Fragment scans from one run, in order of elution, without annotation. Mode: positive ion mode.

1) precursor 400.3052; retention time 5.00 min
95.0743 0.14
109.1007 0.14
149.1366 0.14
155.1397 0.14
167.1096 0.16
211.0490 0.14
211.1329 0.24
233.0282 0.27
263.1197 0.14
304.1584 0.15
318.1704 0.15
398.2320 0.19
398.6971 0.15
400.3048 1.00

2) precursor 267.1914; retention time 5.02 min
126.0989 0.19
139.1115 0.20
151.0718 0.17
153.0881 0.18
177.0861 0.34
179.1486 0.21
220.1104 0.23
246.1154 0.17
249.1427 0.21
250.0614 0.11
251.1680 0.17
251.2027 0.21
259.0786 0.13
267.1927 1.00

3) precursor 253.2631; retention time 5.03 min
111.0797 0.19
136.1352 0.03
159.1166 0.19
181.1667 0.18
189.1248 0.15
191.1100 0.16
197.2092 0.13
206.1141 0.21
212.0574 0.16
221.1161 0.16
231.0932 0.12
235.2013 0.20
253.2629 1.00

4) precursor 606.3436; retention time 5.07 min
189.1191 0.66
191.1539 0.73
215.1687 0.59
227.1281 0.62
291.1651 0.70
319.2232 0.56
352.7072 0.62
363.2230 0.61
365.1295 0.59
395.1624 0.66
419.7288 0.66
553.3033 0.69
603.3181 0.83
606.3394 1.00

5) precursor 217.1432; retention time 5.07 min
101.0631 0.82
120.0411 0.85
134.0588 0.74
139.0785 0.82
147.0768 0.85
156.0864 0.56
163.1458 0.88
171.1056 0.50
180.1012 0.85
186.0017 0.56
187.1006 0.41
200.1415 0.68
201.1408 1.00

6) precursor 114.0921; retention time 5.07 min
114.0923 1.00
114.2992 0.07

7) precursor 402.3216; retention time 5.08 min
85.0294 0.08
95.0473 0.07
111.0860 0.09
111.1048 0.08
144.1054 0.14
145.0528 0.15
163.1460 0.09
227.0963 0.08
315.1553 0.08
321.1370 0.08
325.2353 0.10
364.2525 0.09
400.3069 0.15
402.3216 1.00

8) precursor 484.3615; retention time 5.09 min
91.0594 0.17
121.1043 0.17
144.1021 0.17
173.1175 0.21
210.1390 0.18
239.1668 0.17
249.1898 0.20
261.1373 0.24
330.2077 0.21
383.2314 0.18
439.2242 0.19
447.2741 0.33
482.2536 0.21
484.3643 1.00

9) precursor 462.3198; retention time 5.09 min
107.0884 0.21
113.0614 0.18
139.0504 0.19
149.0970 0.22
160.1204 0.17
173.0598 0.18
173.1306 0.17
223.0927 0.19
229.0693 0.20
260.2370 0.17
279.2368 0.18
403.2490 0.20
459.3257 0.17
462.3221 1.00

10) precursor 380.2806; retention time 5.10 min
99.0790 0.69
112.0746 0.90
123.1179 0.67
135.0476 0.74
145.1031 0.71
201.1664 0.69
207.1130 0.69
218.1235 0.67
219.1954 0.90
235.1738 0.79
312.1363 0.79
321.2068 0.83
322.2100 1.00
363.2498 0.76

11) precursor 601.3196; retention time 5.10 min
98.1081 0.24
123.0803 0.42
187.0957 0.26
227.1290 0.86
328.1879 0.23
349.1894 0.23
359.2226 0.24
397.2274 0.55
398.2253 0.24
413.2184 1.00
415.2288 0.43
565.3103 0.22
583.3088 1.00
598.2863 0.23

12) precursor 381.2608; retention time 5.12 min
85.0302 0.25
95.0512 0.28
109.1030 0.26
127.0376 0.24
149.9966 0.27
207.1130 0.24
215.1279 0.27
216.0782 0.23
234.1517 0.25
234.2127 0.24
258.1497 0.29
351.1757 0.24
379.2546 0.45
381.2642 1.00

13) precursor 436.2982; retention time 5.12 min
95.0822 0.48
133.0991 0.41
136.0538 0.44
137.1151 0.44
143.1069 0.54
147.1179 0.79
165.0553 0.62
190.1558 0.51
237.2213 0.42
359.6982 0.51
372.2912 0.54
373.2968 0.62
417.2733 0.61
418.3024 1.00

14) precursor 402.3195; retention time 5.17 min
85.0157 0.10
85.0341 0.11
109.0616 0.12
110.1035 0.10
119.0902 0.09
121.1024 0.09
147.0748 0.20
181.1912 0.11
203.1716 0.11
279.2043 0.09
286.1787 0.10
306.1321 0.11
325.2370 0.09
402.3228 1.00

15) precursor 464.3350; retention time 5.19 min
85.0343 0.10
105.0715 0.16
159.0738 0.11
164.0961 0.10
204.1061 0.10
275.1387 0.11
281.1201 0.10
289.1320 0.15
303.2357 0.10
341.0245 0.12
357.2173 0.14
433.3091 0.10
462.3223 0.75
464.3336 1.00

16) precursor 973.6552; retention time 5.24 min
268.2643 1.00
269.2687 0.27
370.2964 0.03
371.3272 0.99
372.3298 0.28
373.3331 0.04
393.3075 0.13
394.2804 0.04

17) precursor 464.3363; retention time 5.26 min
93.0678 0.08
123.0408 0.08
155.1428 0.08
161.0974 0.08
171.1149 0.16
197.0892 0.10
203.1091 0.14
220.1728 0.10
318.7047 0.09
328.2101 0.10
334.2374 0.09
372.3286 0.09
420.2850 0.09
464.3386 1.00

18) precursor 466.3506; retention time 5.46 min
97.1005 0.07
99.0788 0.06
114.0904 0.06
131.0874 0.06
141.0166 0.09
144.1026 0.06
159.0320 0.15
173.1354 0.10
257.2246 0.25
258.2304 0.08
290.7197 0.06
429.3130 0.06
447.3179 0.06
466.3521 1.00

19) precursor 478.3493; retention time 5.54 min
93.0696 0.40
107.0871 0.43
111.0776 0.27
111.1112 0.29
120.0874 0.26
177.1259 0.27
203.1389 0.29
207.1045 0.27
245.1616 0.37
277.1046 0.33
317.2447 0.51
326.7500 0.27
337.2938 0.29
478.3558 1.00

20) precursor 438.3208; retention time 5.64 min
97.1067 0.40
111.0776 0.48
130.0860 0.44
165.1157 0.44
171.1163 1.00
173.1293 0.45
173.1543 0.42
187.0764 0.47
190.1725 0.48
217.1923 0.51
247.2384 0.44
313.2528 0.53
401.2272 0.44
421.3682 0.41

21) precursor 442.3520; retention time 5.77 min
85.0291 0.12
89.0600 0.07
93.0715 0.06
145.0513 0.06
157.0459 0.07
173.1385 0.06
245.2508 0.06
281.2339 0.08
332.2194 0.06
394.2569 0.07
421.1326 0.11
423.3255 0.10
440.3277 0.10
442.3552 1.00

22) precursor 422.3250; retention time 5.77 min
95.0881 0.13
131.0827 0.10
135.1194 0.12
309.2020 0.12
351.1348 0.11
369.1431 0.13
370.1429 0.10
387.1501 0.22
387.2302 0.11
405.1614 0.62
406.1644 0.12
407.1621 0.10
420.2395 0.10
422.3276 1.00

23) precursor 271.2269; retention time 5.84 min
81.0651 0.10
94.9075 0.10
95.0853 0.10
97.1023 0.19
123.1134 0.11
129.1019 0.13
143.1426 0.09
165.1641 0.12
167.0918 0.09
191.0879 0.10
235.2070 0.12
253.2161 0.12
254.2145 0.11
271.2260 1.00

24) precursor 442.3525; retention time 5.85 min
81.0686 0.25
107.0883 0.22
125.1324 0.19
193.1249 0.21
227.1652 0.21
229.2108 0.19
249.1456 0.19
257.1523 0.24
259.3252 0.21
261.1804 0.22
299.2228 0.19
389.2702 0.24
421.1469 0.23
442.3501 1.00

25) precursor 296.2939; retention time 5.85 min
95.0919 0.13
107.0863 0.11
123.0780 0.13
123.1156 0.12
141.1009 0.15
195.0475 0.13
223.1609 0.12
234.1425 0.20
239.2376 0.24
277.2253 0.16
279.2300 0.12
280.1879 0.14
294.3183 0.13
296.2937 1.00

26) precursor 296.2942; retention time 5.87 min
99.0770 0.22
153.1274 0.27
159.1190 0.26
193.1249 0.23
203.1370 0.20
205.0717 0.30
215.1074 0.24
233.1927 0.19
233.2262 0.20
249.2148 0.22
259.2291 0.20
279.2301 0.21
283.0165 0.28
296.2974 1.00

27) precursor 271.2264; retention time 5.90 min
95.0861 0.20
116.0796 0.31
131.0712 0.25
135.1030 0.29
139.1419 0.19
193.0833 0.22
203.1738 0.17
217.1909 0.25
224.1079 0.19
225.2154 0.30
232.1174 0.19
253.2139 0.18
253.2392 0.22
271.2232 1.00

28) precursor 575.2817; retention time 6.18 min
101.0572 0.04
239.0868 0.05
257.2451 0.10
270.1571 0.04
291.2484 0.04
301.2703 0.05
302.2795 0.04
327.1992 0.08
455.3325 0.16
495.3216 0.04
495.3891 0.26
496.3888 0.18
497.3952 0.06
575.2838 1.00

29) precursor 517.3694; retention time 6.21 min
97.0753 0.11
97.1028 0.13
165.0824 0.18
211.1797 0.14
221.0747 0.14
245.1386 0.16
256.1667 0.15
300.1540 0.12
315.2227 0.15
346.2040 0.12
500.2919 0.17
515.2760 0.15
515.3765 0.13
517.3715 1.00

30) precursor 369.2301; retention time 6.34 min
85.0211 0.16
107.0708 1.00
125.0813 0.14
133.0923 0.18
166.1178 0.14
185.0283 0.18
187.0277 0.31
289.2762 0.33
290.2728 0.14
294.7959 0.20
322.2767 0.14
323.1926 0.15
326.2357 0.14
335.2980 0.16

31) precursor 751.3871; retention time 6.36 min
89.0566 0.05
301.2068 0.05
397.1790 0.05
456.2642 0.05
457.2133 0.05
631.4355 0.14
632.4432 0.16
649.4472 0.09
650.4545 0.14
651.4599 0.13
671.4435 0.06
671.4966 0.11
749.5110 0.07
751.3868 1.00

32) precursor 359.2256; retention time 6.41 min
91.0551 0.43
159.1040 0.15
183.1330 0.18
221.1161 0.15
245.0855 0.18
283.2614 0.16
285.1516 0.15
304.1521 0.16
308.2118 0.15
308.2642 0.15
340.2676 0.15
341.2131 0.42
341.2455 0.15
359.2250 1.00

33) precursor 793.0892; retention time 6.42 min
101.0966 0.26
115.0761 0.14
115.1113 0.70
117.0917 0.66
118.0907 0.15
173.1546 1.00
175.1325 0.40
176.1358 0.15
231.1626 0.13
231.1980 0.19
233.1742 0.35
291.2153 0.15
349.2593 0.25
693.4761 0.19

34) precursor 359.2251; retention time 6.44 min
85.0707 0.15
91.0547 0.29
135.0268 0.15
171.0225 0.23
172.0162 0.15
260.1600 0.16
281.2404 0.13
293.2830 0.14
296.3056 0.13
323.2891 0.16
341.2164 0.49
343.2718 0.15
348.1521 0.13
359.2265 1.00

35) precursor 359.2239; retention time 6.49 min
97.1047 0.25
105.0743 0.28
109.0927 0.27
171.0110 0.24
191.1762 0.23
195.0339 0.28
207.1791 0.29
225.1798 0.28
232.2148 0.28
281.2470 0.41
300.0988 0.28
305.2020 0.34
341.2188 0.38
359.2262 1.00

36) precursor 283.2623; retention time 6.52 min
93.0735 0.55
94.0714 0.47
95.0843 1.00
127.1411 0.62
161.0923 0.52
199.1775 0.50
217.1865 0.43
223.1852 0.50
229.2052 0.47
240.2370 0.43
247.2385 0.69
249.2247 0.47
265.2309 0.64
265.2541 0.47

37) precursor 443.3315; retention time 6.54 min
89.0618 0.10
95.0900 0.11
133.0870 0.13
155.1077 0.11
177.0992 0.10
245.1882 0.11
255.2143 0.12
277.0977 0.11
283.2176 0.10
316.2025 0.10
351.2042 0.17
433.3091 0.15
441.3155 0.10
443.3336 1.00

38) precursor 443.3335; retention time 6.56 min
100.1224 0.08
101.0572 0.10
213.9874 0.08
240.1935 0.08
258.2458 0.08
283.2076 0.07
334.2441 0.07
346.2854 0.07
403.2159 0.10
407.3219 0.07
410.2524 0.08
441.3130 0.10
441.3553 0.08
443.3340 1.00

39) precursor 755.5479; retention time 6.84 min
99.0806 0.40
101.0969 0.16
115.0758 0.20
117.0910 0.18
157.1230 1.00
158.1264 0.10
175.1334 0.33
215.1655 0.67
233.1732 0.17
251.1915 0.12
273.2090 0.13
447.3229 0.10
711.4105 0.11
755.5523 0.14

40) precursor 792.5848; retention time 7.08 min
101.0961 0.17
115.0763 0.18
115.1124 0.62
117.0919 0.81
159.1376 0.16
173.1550 1.00
174.1562 0.11
175.1329 0.62
231.1948 0.26
233.1757 0.73
234.1784 0.13
291.2173 0.24
349.2598 0.16
407.2997 0.14

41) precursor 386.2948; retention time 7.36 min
99.0797 0.06
101.0987 0.06
115.0755 0.11
115.1123 0.30
117.0915 1.00
118.0957 0.10
173.1554 0.10
175.1331 0.60
176.1394 0.08
233.1752 0.21
234.1758 0.06
291.2179 0.09
292.2207 0.05
368.3921 0.07

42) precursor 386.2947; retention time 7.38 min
115.0765 0.16
115.1121 0.47
117.0915 1.00
118.0945 0.11
173.1532 0.31
174.1562 0.08
175.1327 0.75
176.1325 0.10
233.1733 0.58
251.1881 0.08
291.2120 0.09
309.2296 0.12
349.2582 0.07
368.3891 0.15

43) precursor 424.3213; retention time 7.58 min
81.0309 0.05
101.0967 0.06
115.0756 0.07
115.1122 0.62
117.0917 1.00
173.1544 0.65
174.1551 0.05
175.1336 0.62
176.1379 0.08
231.1965 0.05
233.1751 0.41
234.1778 0.05
291.2169 0.14
349.2594 0.08

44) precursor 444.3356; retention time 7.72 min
99.0805 0.06
101.0972 0.13
115.0759 0.10
115.1117 0.31
117.0915 1.00
118.0953 0.09
173.1536 0.33
174.1565 0.10
175.1340 0.63
176.1370 0.07
233.1743 0.38
291.2182 0.10
349.2613 0.05
425.3115 0.05

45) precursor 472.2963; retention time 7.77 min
115.1142 0.61
162.9702 0.40
173.1545 0.35
242.1119 0.30
247.0473 0.47
248.0541 0.41
251.0582 0.40
304.1103 0.47
305.0906 0.40
363.1716 0.30
365.1507 0.32
405.1741 0.31
420.2110 0.38
472.3006 1.00

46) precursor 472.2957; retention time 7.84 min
115.1156 0.83
117.0890 0.72
163.0085 0.53
172.0030 0.65
175.1350 1.00
186.9917 0.50
206.9181 0.52
245.0697 0.48
247.0489 0.82
249.0709 0.95
289.1671 0.50
302.1096 0.52
307.1084 0.53
347.1343 0.52

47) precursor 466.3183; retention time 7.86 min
81.0298 0.09
97.1046 0.07
99.0789 0.06
115.1125 0.11
133.0875 0.05
135.0915 0.07
137.0614 0.05
173.1492 0.19
177.1761 0.07
219.1480 0.07
429.2819 0.06
458.4234 0.07
464.3651 0.06
466.3193 1.00

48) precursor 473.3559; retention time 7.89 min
99.0806 0.08
101.0953 0.16
115.0767 0.14
115.1125 0.53
117.0917 1.00
118.0958 0.12
157.1207 0.09
173.1543 0.45
175.1326 0.60
176.1391 0.22
233.1762 0.29
291.2204 0.14
407.2987 0.08
471.3625 0.09

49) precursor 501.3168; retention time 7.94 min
115.1134 0.49
117.0934 0.26
173.1532 0.28
174.1527 0.20
175.1293 0.26
247.0504 0.31
249.0620 0.36
251.0605 0.24
253.0521 0.23
305.0869 0.24
307.1035 0.18
367.1351 0.24
499.8145 0.41
501.3199 1.00

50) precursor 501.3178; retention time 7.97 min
101.0987 0.18
115.1137 0.46
116.1156 0.18
117.0909 0.17
118.0939 0.20
173.1535 0.42
174.0806 0.21
191.0204 0.37
204.1479 0.22
247.0506 0.23
365.1484 0.26
423.1838 0.21
499.8063 0.26
501.3211 1.00

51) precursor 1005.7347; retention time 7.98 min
115.1118 0.40
116.1145 0.26
117.0921 0.24
173.1546 0.97
175.1301 0.24
191.1714 0.24
231.1946 0.36
249.2041 0.29
290.2388 0.19
347.2785 0.30
348.2766 0.19
405.3171 0.18
945.7015 1.00
946.7155 0.22

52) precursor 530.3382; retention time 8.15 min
97.1005 0.27
115.1128 0.53
117.0944 0.47
157.1243 0.28
173.1547 0.40
189.0047 0.31
189.0422 0.28
191.0244 0.35
269.1395 0.28
299.1603 0.31
307.1093 0.32
365.1512 0.30
528.6768 0.30
530.3354 1.00

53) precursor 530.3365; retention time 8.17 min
117.0901 0.44
173.1512 0.30
190.0073 0.16
207.0024 0.22
209.0299 0.21
233.1707 0.19
249.0396 0.31
249.0629 0.22
347.1380 0.24
365.1429 0.29
426.2036 0.18
440.2257 0.18
479.2314 0.18
530.3395 1.00

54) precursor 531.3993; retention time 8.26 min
101.0964 0.10
115.0760 0.14
115.1122 0.62
116.1155 0.07
117.0913 1.00
173.1534 0.54
174.1519 0.06
175.1329 0.75
176.1366 0.14
231.1964 0.08
233.1738 0.47
234.1769 0.06
291.2141 0.17
349.2568 0.07

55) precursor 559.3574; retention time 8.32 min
115.0776 0.25
115.1124 0.65
116.0796 0.23
117.0908 0.68
173.1532 0.36
175.1355 0.50
189.0034 0.24
209.0301 0.26
212.1240 0.28
249.0635 0.40
291.2170 0.27
365.1513 0.29
481.2307 0.54
559.3648 1.00

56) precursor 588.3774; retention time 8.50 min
115.1113 0.36
173.1499 0.25
173.1673 0.22
175.1343 0.34
189.0098 0.22
193.0172 0.29
204.9892 0.21
209.0283 0.22
250.0520 0.19
291.2094 0.21
309.1109 0.20
365.1502 0.31
366.1860 0.23
588.3787 1.00

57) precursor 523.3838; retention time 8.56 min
115.0735 1.00
152.1139 0.97
176.1017 0.70
230.9359 0.18
270.3143 0.45
271.3172 0.61

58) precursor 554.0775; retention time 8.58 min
101.0959 0.15
108.0861 0.09
115.0754 0.15
115.1130 0.48
117.0913 1.00
173.1541 0.50
175.1336 0.87
231.1956 0.14
233.1753 0.88
234.1783 0.18
235.1799 0.11
291.2165 0.16
407.2990 0.12
523.3724 0.09

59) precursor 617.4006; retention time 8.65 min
115.1116 1.00
117.0935 0.22
173.1559 0.28
173.1962 0.27
175.1331 0.27
193.0061 0.23
195.0144 0.25
209.0320 0.22
211.0234 0.25
305.1089 0.25
309.0934 0.33
365.1350 0.25
539.2647 0.25
617.4019 0.78

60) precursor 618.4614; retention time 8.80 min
99.0800 0.08
101.0961 0.13
115.0755 0.08
115.1126 0.88
117.0914 1.00
159.1387 0.07
173.1540 0.80
174.1575 0.10
175.1339 0.74
176.1379 0.07
231.1969 0.12
233.1752 0.51
291.2178 0.21
349.2578 0.10

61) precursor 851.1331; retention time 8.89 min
101.0937 0.22
115.0760 0.21
115.1129 0.65
117.0916 0.92
159.1400 0.21
173.1532 1.00
174.1554 0.35
175.1333 0.84
191.1679 0.26
231.1969 0.42
233.1749 0.58
234.1771 0.21
291.2189 0.32
349.2582 0.43

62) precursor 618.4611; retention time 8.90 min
101.0963 0.10
115.0761 0.10
115.1123 0.67
117.0911 1.00
118.0942 0.07
173.1535 0.74
174.1572 0.06
175.1333 0.73
231.1972 0.10
233.1759 0.37
234.1755 0.07
291.2162 0.14
349.2594 0.07
407.3036 0.07

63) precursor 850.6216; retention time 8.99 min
98.1081 0.28
101.0944 0.29
115.0741 0.46
115.1113 0.79
117.0921 0.67
173.1536 0.79
174.1572 0.32
175.1341 1.00
231.1948 0.41
233.1749 0.63
234.1763 0.60
291.2219 0.58
407.3005 0.34
581.4324 0.33

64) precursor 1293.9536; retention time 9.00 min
115.1120 0.38
117.0910 0.11
159.1400 0.08
173.1547 1.00
174.1576 0.11
175.1343 0.08
191.1652 0.09
231.1951 0.36
233.1752 0.07
249.2062 0.11
289.2362 0.12
307.2492 0.09
347.2819 0.12
1293.9580 0.27

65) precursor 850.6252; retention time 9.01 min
115.1128 0.80
117.0911 0.41
173.1556 1.00
174.1516 0.17
175.1333 0.57
176.1363 0.20
231.1586 0.22
231.1970 0.23
232.2008 0.20
233.1777 0.28
291.2177 0.15
293.2238 0.12
349.2592 0.21
639.4890 0.11

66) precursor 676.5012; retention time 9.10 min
101.0960 0.21
115.0751 0.12
115.1121 1.00
116.1156 0.12
117.0916 0.81
118.0948 0.13
173.1536 0.81
174.1569 0.18
175.1333 0.66
176.1326 0.13
231.1954 0.23
233.1744 0.37
291.2188 0.26
349.2593 0.12

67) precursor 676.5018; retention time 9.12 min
101.0963 0.14
115.0759 0.14
115.1126 0.68
117.0916 0.91
173.1541 1.00
174.1568 0.13
175.1336 0.68
231.1963 0.24
233.1743 0.44
289.2337 0.09
291.2160 0.22
349.2567 0.12
407.3023 0.11
465.3394 0.08

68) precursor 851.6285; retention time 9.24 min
115.0752 0.20
115.1113 0.54
116.1162 0.23
117.0915 0.44
173.1539 1.00
175.1356 0.54
203.1656 0.16
231.1924 0.18
233.1767 0.57
234.1835 0.29
291.2169 0.23
349.2589 0.15
407.2966 0.30
425.3129 0.27

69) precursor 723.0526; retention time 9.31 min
115.1113 0.48
133.0900 0.29
173.1543 1.00
231.1913 0.53
232.1966 0.55
269.7057 0.32
272.1971 0.51
272.7000 0.33
289.2386 0.53
388.2773 0.32
427.3442 0.32
619.4242 0.29
717.0204 0.29
720.0098 0.31

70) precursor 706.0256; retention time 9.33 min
115.0786 0.12
115.1123 0.77
116.1173 0.13
117.0915 0.89
173.1541 1.00
174.1595 0.12
175.1318 0.54
231.1958 0.15
232.1998 0.08
233.1754 0.32
234.1805 0.10
291.2178 0.16
307.2527 0.08
349.2591 0.17

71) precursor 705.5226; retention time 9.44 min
101.0967 0.17
115.0756 0.13
115.1119 0.76
116.1157 0.08
117.0916 0.67
173.1540 1.00
174.1575 0.11
175.1338 0.65
176.1371 0.12
231.1954 0.13
233.1745 0.46
291.2187 0.17
349.2602 0.14
407.2982 0.10

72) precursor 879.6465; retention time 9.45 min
115.0735 0.16
115.1122 0.40
116.1141 0.14
117.0914 0.74
157.1231 0.16
173.1548 1.00
174.1581 0.25
175.1347 0.87
231.1952 0.43
232.2003 0.15
233.1753 0.57
291.2174 0.19
349.2584 0.16
465.3412 0.16

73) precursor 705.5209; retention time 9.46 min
101.0969 0.21
115.0766 0.33
115.1142 0.67
117.0917 0.58
117.1344 0.20
135.0982 0.22
157.1246 0.18
173.1524 0.87
175.1333 1.00
231.1928 0.34
233.1750 0.49
234.1779 0.23
291.2125 0.31
292.2292 0.25

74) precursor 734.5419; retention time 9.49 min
101.0985 0.19
115.1130 0.73
117.0915 0.91
118.0938 0.18
173.1172 0.25
173.1548 1.00
174.1571 0.15
175.1326 0.88
231.1961 0.35
233.1756 0.50
234.1795 0.25
309.2272 0.20
349.2568 0.21
407.3031 0.24

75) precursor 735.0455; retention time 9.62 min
101.0972 0.20
115.0769 0.36
115.1113 0.67
117.0916 0.69
173.1537 1.00
174.1566 0.21
175.1333 0.65
231.1948 0.30
233.1751 0.57
234.1771 0.17
251.1791 0.17
291.2173 0.39
292.2227 0.24
407.2998 0.18

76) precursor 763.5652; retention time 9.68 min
101.0974 0.23
115.0750 0.18
115.1120 0.69
117.0937 0.37
159.1407 0.14
173.1547 1.00
174.1573 0.22
175.1336 0.52
231.1962 0.25
233.1786 0.46
291.2183 0.37
407.2968 0.12
408.3108 0.17
639.4801 0.14

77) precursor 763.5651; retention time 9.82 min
101.0939 0.14
115.0746 0.13
115.1128 0.30
117.0917 0.57
173.1534 0.80
174.1596 0.21
175.1339 1.00
177.1498 0.14
231.1586 0.13
233.1751 0.44
291.2166 0.27
292.2198 0.14
367.2674 0.14
484.3513 0.15

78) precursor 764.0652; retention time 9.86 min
115.0753 0.22
115.1122 0.68
116.1157 0.15
117.0909 0.66
159.1385 0.33
173.1534 0.99
174.1590 0.20
175.1327 1.00
231.1962 0.23
232.2027 0.19
233.1752 0.65
289.2522 0.17
291.2182 0.22
349.2559 0.26

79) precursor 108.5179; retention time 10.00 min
79.0179 0.36
88.0013 0.31
89.0074 0.19
96.0079 0.35
97.0086 0.35
97.0262 0.29
98.0149 1.00
99.9472 0.21
100.0116 0.42
101.0112 0.39
104.0723 0.14
106.0174 0.39

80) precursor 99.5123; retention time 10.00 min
76.9342 0.55
79.0175 0.93
88.0035 0.88
88.0237 0.81
91.0291 1.00
97.0045 0.83
97.0292 0.76
97.9543 0.60

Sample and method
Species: Homo sapiens
MS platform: maXis
Preparation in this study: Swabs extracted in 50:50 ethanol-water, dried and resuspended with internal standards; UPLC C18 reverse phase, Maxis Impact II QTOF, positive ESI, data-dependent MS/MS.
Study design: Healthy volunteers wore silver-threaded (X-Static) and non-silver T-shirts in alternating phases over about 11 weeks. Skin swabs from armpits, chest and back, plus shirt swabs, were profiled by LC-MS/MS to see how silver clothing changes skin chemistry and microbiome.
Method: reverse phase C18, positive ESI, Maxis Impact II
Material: skin swab, armpit
Time: Week 9
Clinical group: healthy
Study: Lululemon clothes study
Repository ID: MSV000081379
